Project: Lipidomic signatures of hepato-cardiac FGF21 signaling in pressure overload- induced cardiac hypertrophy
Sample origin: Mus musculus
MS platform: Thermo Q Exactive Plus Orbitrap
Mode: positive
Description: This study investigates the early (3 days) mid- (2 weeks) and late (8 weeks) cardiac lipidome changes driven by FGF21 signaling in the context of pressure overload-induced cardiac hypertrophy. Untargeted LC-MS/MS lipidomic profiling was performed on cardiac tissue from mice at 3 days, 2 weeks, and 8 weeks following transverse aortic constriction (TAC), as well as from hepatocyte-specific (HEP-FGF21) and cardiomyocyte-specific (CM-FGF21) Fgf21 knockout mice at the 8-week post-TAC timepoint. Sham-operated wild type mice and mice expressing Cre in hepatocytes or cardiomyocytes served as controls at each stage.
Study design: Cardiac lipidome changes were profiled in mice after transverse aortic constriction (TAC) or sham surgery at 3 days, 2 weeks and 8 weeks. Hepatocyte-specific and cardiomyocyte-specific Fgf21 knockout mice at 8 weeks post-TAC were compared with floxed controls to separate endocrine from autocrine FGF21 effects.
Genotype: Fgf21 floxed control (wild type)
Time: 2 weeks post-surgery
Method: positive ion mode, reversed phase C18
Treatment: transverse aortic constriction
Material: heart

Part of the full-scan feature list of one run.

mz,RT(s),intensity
1082.9069,946,2.3e5
778.5897,946,1.9e5
1024.8303,948,1.4e6
930.8217,948,9.6e5
549.4870,948,4.7e5
424.3629,950,1.9e5
518.3320,950,1.9e5
1069.8978,950,1.9e5
362.2166,950,1.9e5
492.3165,950,1.5e5
183.1015,950,1.5e5
432.2591,950,1.2e5
388.2321,950,1.2e5
939.7880,952,1.7e6
954.8201,952,1.5e6
651.5345,952,1.5e6
997.8609,952,1.3e6
985.8886,952,1.1e6
415.2112,952,4.5e5
910.7609,952,2.9e5
318.3151,952,2.8e5
302.3045,952,2.8e5
158.1538,952,2.5e5
330.3358,952,2.4e5
195.1223,952,2.3e5
228.1044,952,2.2e5
450.3066,952,2.1e5
468.3894,952,2.0e5
153.0906,952,1.7e5
179.1065,952,1.6e5
488.3580,952,1.4e5
452.3936,952,1.2e5
1423.0346,954,1.8e6
993.8386,954,1.1e6
1406.0082,954,1.1e6
446.2739,954,1.4e5
156.1380,954,1.3e5
1044.8938,956,1.5e6
1058.9097,956,1.4e6
953.7555,956,1.2e6
1449.0503,956,8.5e5
782.7235,956,7.7e5
1019.8516,956,5.6e5
979.7704,956,5.6e5
1433.0262,956,4.5e5
502.3364,956,1.7e5
176.1277,956,1.6e5
652.6709,956,1.3e5
877.8050,958,9.8e5
360.2382,958,3.3e5
496.4207,958,1.3e5
929.7557,960,1.7e6
966.8224,960,1.5e6
928.8113,960,9.9e5
1008.8672,960,7.2e5
995.8542,960,5.8e5
929.7315,960,4.6e5
1022.8730,960,3.7e5
462.3059,960,3.1e5
945.7297,960,2.5e5
392.2638,960,1.9e5
464.3220,960,1.9e5
416.2640,960,1.7e5
486.3430,960,1.3e5
1046.9100,962,1.4e6
1026.8472,962,1.4e6
1060.9254,962,1.1e6
936.7763,962,7.1e5
982.7909,962,5.1e5
406.2796,962,3.4e5
835.6043,962,1.5e5
458.3476,962,1.2e5
894.8401,964,1.0e6
932.8384,964,8.3e5
988.8318,964,3.5e5
348.2376,964,1.9e5
422.2745,964,1.8e5
890.7963,966,1.7e6
551.5029,966,1.7e6
931.8262,966,7.1e5
229.2269,966,3.3e5
228.1044,966,3.3e5
396.3316,966,2.9e5
300.1437,966,2.5e5
283.1744,966,2.2e5
332.2060,966,2.1e5
420.2586,966,2.0e5
376.2325,966,2.0e5
358.3672,966,1.9e5
274.2733,968,9.4e5
1010.8798,968,4.4e5
318.1908,968,2.6e5
430.2798,968,1.9e5
452.3940,968,1.8e5
402.2484,968,1.8e5
334.1847,968,1.4e5
430.3889,968,1.2e5
938.8157,970,1.6e6
931.7718,970,1.5e6
955.7714,970,1.4e6
